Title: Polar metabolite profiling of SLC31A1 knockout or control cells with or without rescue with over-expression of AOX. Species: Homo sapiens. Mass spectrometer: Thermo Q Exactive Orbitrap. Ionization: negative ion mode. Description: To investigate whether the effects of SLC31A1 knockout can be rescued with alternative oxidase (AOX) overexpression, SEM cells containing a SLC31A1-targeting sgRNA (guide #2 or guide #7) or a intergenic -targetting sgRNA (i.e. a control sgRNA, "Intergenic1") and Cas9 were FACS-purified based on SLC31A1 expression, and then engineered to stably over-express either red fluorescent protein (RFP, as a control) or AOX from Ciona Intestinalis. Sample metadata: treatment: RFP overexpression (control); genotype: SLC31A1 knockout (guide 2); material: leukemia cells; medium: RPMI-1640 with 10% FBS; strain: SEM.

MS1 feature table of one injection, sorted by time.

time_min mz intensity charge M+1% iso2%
6.49 307.015 3.4e5 - - -
6.49 292.965 2.9e5 - - -
6.50 152.985 8.3e5 - - -
6.50 106.996 6.5e5 - - -
6.50 248.974 3.3e5 - - -
6.50 261.974 2.6e5 - - -
6.50 307.129 2.3e5 - - -
6.52 396.909 3.3e5 - - -
6.52 395.941 6.1e5 - - -
6.52 108.004 4.6e5 - - -
6.52 396.180 2.2e5 - - -
6.54 395.065 3.7e5 - - -
6.54 270.042 2.0e5 - - -
6.55 307.002 4.8e5 - - -
6.55 164.018 2.5e5 - - -
6.57 394.882 5.8e5 - - -
6.57 153.993 9.2e5 - - -
6.60 395.000 1.2e6 - - -
6.60 394.754 1.1e6 - - -
6.60 277.009 2.2e5 - - -
6.60 154.048 1.9e5 - - -
6.60 151.994 1.7e5 - - -
6.62 625.954 1.7e5 - - -
6.62 812.924 1.3e6 - - -
6.62 395.169 9.0e5 - - -
6.62 152.985 6.6e5 - - -
6.62 87.997 6.2e5 - - -
6.62 307.004 5.6e5 - - -
6.62 217.021 4.5e5 - - -
6.62 795.943 3.4e5 - - -
6.62 200.998 2.3e5 - - -
6.65 156.001 4.4e5 - - -
6.65 154.003 4.3e5 - - -
6.65 138.988 2.4e5 - - -
6.65 257.870 2.3e5 - - -
6.65 124.987 1.6e5 - - -
6.65 138.022 1.5e5 - - -
6.65 283.264 1.3e5 - - -
6.67 395.187 3.9e5 - - -
6.67 759.975 5.2e5 - - -
